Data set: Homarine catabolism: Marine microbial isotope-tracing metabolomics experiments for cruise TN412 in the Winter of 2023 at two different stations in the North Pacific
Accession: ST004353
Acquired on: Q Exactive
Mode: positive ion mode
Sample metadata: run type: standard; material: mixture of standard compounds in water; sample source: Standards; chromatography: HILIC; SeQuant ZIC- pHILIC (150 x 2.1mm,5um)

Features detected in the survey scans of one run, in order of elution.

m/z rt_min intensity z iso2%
91.030 9.07 7.9e4 - -
159.030 9.07 6.1e4 - -
148.034 9.10 5.4e4 - -
360.988 9.11 6.9e4 - -
116.107 9.11 5.5e4 - -
212.033 9.14 1.7e5 - -
121.378 9.14 1.0e5 - -
220.133 9.14 1.0e5 - -
120.687 9.14 1.0e5 - -
94.049 9.16 1.6e5 - -
159.573 9.16 1.4e5 - -
77.043 9.16 1.1e5 - -
61.011 9.17 1.5e5 - -
180.077 9.19 1.5e5 - -
62.019 9.19 1.3e5 - -
294.952 9.19 1.3e5 - -
166.975 9.19 1.2e5 - -
88.113 9.19 1.1e5 - -
256.059 9.19 8.3e4 - -
98.097 9.21 1.3e5 - -
139.476 9.21 1.2e5 - -
160.623 9.21 1.0e5 - -
178.123 9.21 8.6e4 - -
227.053 9.21 7.8e4 - -
113.109 9.22 1.4e5 - -
81.045 9.22 1.2e5 - -
138.626 9.22 1.2e5 - -
97.040 9.24 1.5e5 - -
136.022 9.24 8.7e4 - -
222.097 9.25 1.6e5 - -
128.107 9.25 8.3e4 - -
373.138 9.25 8.1e4 - -
210.058 9.25 7.8e4 - -
227.166 9.25 6.6e4 - -
162.050 9.27 1.4e5 - -
354.993 9.27 9.6e4 - -
142.086 9.27 7.2e4 - -
220.133 9.28 7.9e4 - -
368.067 9.30 1.4e5 - -
313.143 9.30 9.5e4 - -
67.055 9.30 8.7e4 - -
236.073 9.31 1.7e5 - -
112.076 9.33 1.1e5 - -
509.146 9.33 9.3e4 - -
208.064 9.33 6.8e4 - -
400.244 9.33 6.2e4 - -
319.054 9.33 4.1e4 - -
131.084 9.34 2.0e5 - -
385.138 9.34 2.0e5 - -
192.061 9.34 1.7e5 - -
152.068 9.34 1.7e5 - -
213.094 9.34 1.0e5 - -
96.081 9.34 8.1e4 - -
195.088 9.34 7.4e4 - -
199.169 9.34 6.0e4 - -
113.110 9.36 2.0e5 - -
113.060 9.36 1.2e5 - -
292.139 9.36 1.1e5 - -
82.066 9.36 9.1e4 - -
91.030 9.36 6.9e4 - -
89.108 9.36 6.0e4 - -
252.049 9.36 4.2e4 - -
438.120 9.37 1.4e5 - -
425.125 9.37 1.1e5 - -
214.043 9.37 1.0e5 - -
84.064 9.37 6.8e4 - -
118.123 9.37 6.5e4 - -
74.024 9.39 1.0e5 - -
339.621 9.39 7.5e4 - -
423.183 9.39 6.7e4 - -
257.153 9.39 6.7e4 - -
102.128 9.39 6.0e4 - -
115.095 9.39 4.5e4 - -
275.104 9.39 3.3e4 - -
420.186 9.40 8.8e4 - -
236.112 9.40 6.7e4 - -
135.102 9.40 4.5e4 - -
156.991 9.40 3.0e4 - -
292.014 9.42 9.2e4 - -
297.094 9.42 4.8e4 - -
245.095 9.42 4.5e4 - -
315.301 9.42 4.0e4 - -
215.077 9.42 3.5e4 - -
115.123 9.43 5.8e4 - -
193.134 9.43 5.3e4 - -
140.082 9.43 2.8e4 - -
313.176 9.45 5.9e4 - -
105.045 9.45 3.9e4 - -
112.174 9.45 3.6e4 - -
246.134 9.45 3.3e4 - -
153.139 9.45 3.2e4 - -
97.077 9.45 2.8e4 - -
122.097 9.46 3.0e4 - -
339.264 9.48 5.3e4 - -
112.050 9.48 5.2e4 - -
152.047 9.48 4.7e4 - -
139.018 9.49 1.4e5 - -
60.064 9.49 1.1e5 - -
112.062 9.49 4.6e4 - -
230.248 9.49 3.9e4 - -
304.248 9.49 3.7e4 - -
124.898 9.51 1.8e5 - -
126.895 9.53 1.9e5 - -
337.983 9.53 1.2e5 - -
294.952 9.53 8.8e4 - -
362.984 9.53 3.7e4 - -
117.066 9.53 3.2e4 - -
195.122 9.53 3.2e4 - -
335.985 9.54 1.2e5 - -
287.110 9.54 7.8e4 - -
261.121 9.54 7.2e4 - -
117.102 9.54 4.4e4 - -
98.985 9.54 3.1e4 - -
245.149 9.54 2.7e4 - -
394.171 9.56 1.8e5 - -
145.086 9.57 1.7e5 - -
171.065 9.57 1.4e5 - -
211.058 9.57 1.3e5 - -
234.134 9.57 9.0e4 - -
117.055 9.57 6.9e4 - -
284.197 9.57 5.8e4 - -
290.269 9.57 4.4e4 - -
101.108 9.57 3.5e4 - -
228.123 9.57 2.7e4 - -
89.060 9.57 2.7e4 - -
329.063 9.59 9.6e4 - -
128.071 9.59 6.8e4 - -
340.348 9.59 4.3e4 - -
298.097 9.59 3.8e4 - -
134.081 9.59 3.1e4 - -
116.017 9.61 4.4e4 - -
129.066 9.61 3.7e4 - -
160.023 9.61 2.9e4 - -
352.160 9.62 1.1e5 - -
524.178 9.64 1.1e5 1 -
100.040 9.64 6.8e4 - -
446.168 9.64 4.9e4 - -
176.128 9.64 4.8e4 - -
364.197 9.64 4.7e4 - -
322.150 9.64 4.3e4 - -
60.058 9.64 3.6e4 - -
166.123 9.64 2.8e4 - -
122.081 9.65 1.8e5 - -
273.073 9.65 1.3e5 - -
296.170 9.65 1.1e5 - -
349.160 9.65 9.8e4 - -
274.274 9.65 6.9e4 - -
291.107 9.65 3.9e4 - -
103.039 9.67 1.5e5 - -
235.118 9.67 1.4e5 - -
153.052 9.67 6.8e4 - -
335.071 9.67 4.8e4 - -
154.086 9.67 4.6e4 - -
350.181 9.68 1.5e5 - -
160.034 9.68 1.4e5 - -
338.181 9.68 1.4e5 - -
468.187 9.68 1.3e5 - -
406.171 9.68 1.2e5 - -
157.097 9.68 9.8e4 - -
279.082 9.68 7.0e4 - -
68.050 9.68 5.5e4 - -
139.988 9.68 4.0e4 - -
308.207 9.68 3.7e4 - -
322.113 9.68 3.2e4 - -
327.159 9.70 1.7e5 - -
481.115 9.70 1.5e5 - -
371.122 9.70 1.0e5 - -
200.027 9.70 7.1e4 - -
138.053 9.70 6.8e4 - -
222.113 9.70 4.8e4 - -
95.019 9.70 4.0e4 - -
194.048 9.70 3.7e4 - -
115.747 9.70 3.7e4 - -
116.396 9.70 3.5e4 - -
165.114 9.70 2.9e4 - -
292.035 9.70 2.8e4 - -
117.068 9.71 1.8e5 - -
411.109 9.71 1.4e5 - -
301.063 9.71 7.2e4 - -
215.088 9.71 4.4e4 - -
207.018 9.71 3.8e4 - -
355.368 9.71 3.2e4 - -
490.170 9.71 3.2e4 - -
378.133 9.71 2.7e4 - -
98.060 9.73 6.4e4 - -
127.037 9.73 5.0e4 - -
218.936 9.73 3.3e4 - -
424.104 9.74 1.6e5 - -
329.153 9.74 3.4e4 - -
306.081 9.76 5.0e4 - -
257.267 9.76 3.8e4 - -
284.099 9.76 3.5e4 - -
107.967 9.76 3.0e4 - -
113.109 9.78 1.3e5 - -
120.972 9.78 3.9e4 - -
156.991 9.78 3.5e4 - -
116.017 9.79 3.3e4 - -
137.984 9.79 2.8e4 - -
252.025 9.81 4.3e4 - -
383.218 9.82 6.6e4 - -
162.929 9.82 5.8e4 - -
193.134 9.82 3.3e4 - -
166.975 9.84 9.0e4 - -
291.069 9.84 5.4e4 - -
186.944 9.84 4.5e4 - -
278.903 9.84 4.4e4 - -
274.057 9.84 3.5e4 - -
290.034 9.84 3.3e4 - -
256.059 9.85 7.6e4 - -
64.017 9.87 2.1e5 - -
99.056 9.87 2.1e5 - -
103.087 9.87 1.9e5 - -
109.076 9.87 1.5e5 - -
168.069 9.87 1.4e5 - -
106.087 9.87 1.4e5 - -
99.092 9.87 1.3e5 - -
125.071 9.87 1.3e5 - -
89.072 9.87 1.2e5 - -
158.092 9.87 1.0e5 - -
112.087 9.87 9.6e4 - -
141.113 9.87 8.8e4 - -
202.922 9.87 7.2e4 - -
173.129 9.87 7.0e4 - -
259.148 9.87 6.9e4 - -
316.189 9.87 6.0e4 - -
91.051 9.87 5.8e4 - -
362.023 9.87 5.4e4 - -
114.128 9.87 5.4e4 - -
131.118 9.87 5.2e4 - -
170.129 9.87 5.0e4 - -
165.114 9.87 4.9e4 - -
132.102 9.87 4.8e4 - -
166.098 9.87 4.7e4 - -
112.175 9.87 3.5e4 - -
153.139 9.87 3.4e4 - -
60.058 9.87 3.3e4 - -
112.062 9.88 1.1e5 - -
144.928 9.88 7.5e4 - -
383.399 9.88 5.1e4 - -
96.045 9.88 4.6e4 - -
319.055 9.90 4.8e4 - -
160.023 9.90 3.7e4 - -
122.097 9.90 3.3e4 - -
362.984 9.90 3.3e4 - -
226.053 9.90 3.0e4 - -
340.348 9.90 2.9e4 - -
222.112 9.91 4.5e4 - -
234.185 9.91 4.4e4 - -
177.055 9.91 4.3e4 - -
98.985 9.91 4.1e4 - -
255.069 9.91 3.7e4 - -
356.989 9.93 5.5e4 - -
140.107 9.93 3.4e4 - -
112.076 9.94 6.9e4 - -
266.123 9.94 3.8e4 - -
112.421 9.94 3.6e4 - -
108.081 9.94 3.1e4 - -
113.109 9.96 1.4e5 - -
125.038 9.96 7.2e4 - -
158.154 9.96 6.3e4 - -
252.119 9.96 4.7e4 - -
252.048 9.96 4.7e4 - -
444.175 9.97 1.2e5 - -
360.987 9.97 6.6e4 - -
187.144 9.97 5.0e4 - -
324.077 9.97 4.6e4 - -
121.065 9.99 9.0e4 - -
92.058 9.99 5.9e4 - -
82.066 9.99 5.8e4 - -
60.058 9.99 4.6e4 - -
223.108 9.99 2.7e4 - -
119.069 10.00 1.7e5 - -
400.211 10.00 1.1e5 - -
267.101 10.00 4.7e4 - -
150.027 10.00 4.4e4 - -
247.176 10.02 1.4e5 - -
113.109 10.02 1.3e5 - -
166.084 10.02 8.5e4 - -
147.113 10.02 7.7e4 - -
180.159 10.02 6.3e4 - -
393.169 10.02 4.1e4 - -
96.045 10.02 4.0e4 - -
101.060 10.03 9.7e4 - -
248.027 10.03 9.4e4 - -
248.170 10.03 5.4e4 - -
439.104 10.03 4.5e4 - -
171.138 10.03 4.2e4 - -
172.097 10.03 3.7e4 - -
192.087 10.03 3.6e4 - -
156.991 10.03 3.1e4 - -
60.045 10.05 1.2e5 - -
112.076 10.05 8.2e4 - -
437.133 10.05 8.0e4 - -
204.063 10.05 7.5e4 - -
245.095 10.05 6.0e4 - -
432.062 10.05 5.7e4 - -
219.086 10.05 3.9e4 - -
111.805 10.05 3.8e4 - -
85.051 10.05 2.7e4 - -
142.004 10.05 2.7e4 - -
90.092 10.06 1.7e5 - -
241.068 10.06 9.0e4 - -
236.113 10.06 8.4e4 - -
137.060 10.06 6.1e4 - -
177.055 10.06 5.0e4 - -
103.055 10.06 4.4e4 - -
362.984 10.06 3.0e4 - -
67.042 10.06 2.9e4 - -
113.109 10.08 1.4e5 - -
443.206 10.08 5.4e4 - -
196.097 10.08 5.1e4 - -
204.123 10.08 4.5e4 - -
509.152 10.08 4.5e4 - -
355.368 10.08 3.8e4 - -
85.078 10.08 3.6e4 - -
487.170 10.09 9.9e4 - -
279.159 10.09 7.1e4 - -
465.188 10.09 6.8e4 - -
339.264 10.09 5.6e4 - -
74.024 10.09 5.4e4 - -
160.061 10.09 4.9e4 - -
234.185 10.09 4.0e4 - -
122.097 10.09 3.6e4 - -
251.054 10.09 3.2e4 - -
315.301 10.09 3.0e4 - -
298.064 10.11 1.1e5 - -
114.055 10.11 1.0e5 - -
213.094 10.11 1.0e5 - -
270.148 10.11 7.2e4 - -
192.061 10.11 5.9e4 - -
313.176 10.11 4.9e4 - -
233.115 10.11 4.1e4 - -
294.118 10.11 3.7e4 - -
209.069 10.11 2.8e4 - -
124.076 10.12 3.9e4 - -
165.114 10.14 4.3e4 - -
290.269 10.14 4.2e4 - -
222.113 10.14 3.5e4 - -
93.070 10.15 1.5e5 - -
126.053 10.15 4.5e4 - -
174.076 10.15 3.9e4 - -
112.174 10.17 2.8e4 - -
171.138 10.17 2.7e4 - -
112.050 10.19 4.2e4 - -
290.034 10.19 3.8e4 - -
111.067 10.19 3.7e4 - -
100.025 10.19 2.9e4 - -
226.053 10.19 2.8e4 - -
168.946 10.20 4.1e4 - -
176.128 10.20 3.1e4 - -
95.019 10.22 3.2e4 - -
237.074 10.23 4.5e4 - -
255.084 10.23 3.3e4 - -
339.621 10.23 3.3e4 - -
251.985 10.23 2.7e4 - -
60.058 10.25 5.0e4 - -
256.166 10.26 4.3e4 - -
257.267 10.26 3.8e4 - -
230.248 10.26 2.9e4 - -
294.032 10.28 5.2e4 - -
107.071 10.28 4.8e4 - -
252.108 10.28 4.3e4 - -
218.936 10.28 3.3e4 - -
142.123 10.28 2.7e4 - -
226.107 10.29 6.1e4 - -
343.296 10.29 4.8e4 - -
98.985 10.29 4.6e4 - -
158.081 10.29 4.6e4 - -
349.994 10.29 3.9e4 - -
374.903 10.29 3.0e4 - -
80.948 10.31 2.0e5 - -
273.095 10.31 8.7e4 - -
82.946 10.31 7.9e4 - -
137.984 10.31 5.6e4 - -
193.134 10.31 5.0e4 - -
355.934 10.31 4.5e4 - -
234.918 10.31 4.3e4 - -
223.977 10.32 1.1e5 - -
88.051 10.32 6.6e4 - -
223.096 10.32 4.8e4 - -
306.118 10.34 2.1e5 - -
292.036 10.34 1.5e5 - -
353.936 10.34 8.6e4 - -
115.095 10.34 5.9e4 - -
161.578 10.34 5.2e4 - -
162.649 10.34 3.7e4 - -
291.069 10.35 9.0e4 - -
82.014 10.35 6.5e4 - -
186.944 10.35 5.8e4 - -
312.041 10.37 1.0e5 - -
313.176 10.37 5.1e4 - -
62.982 10.38 2.2e5 - -
162.929 10.38 8.3e4 - -
244.118 10.38 7.3e4 - -
274.057 10.38 5.4e4 - -
148.121 10.40 1.6e5 - -
100.113 10.40 1.6e5 - -
122.006 10.40 7.0e4 - -
256.059 10.40 6.9e4 - -
202.922 10.40 6.3e4 - -
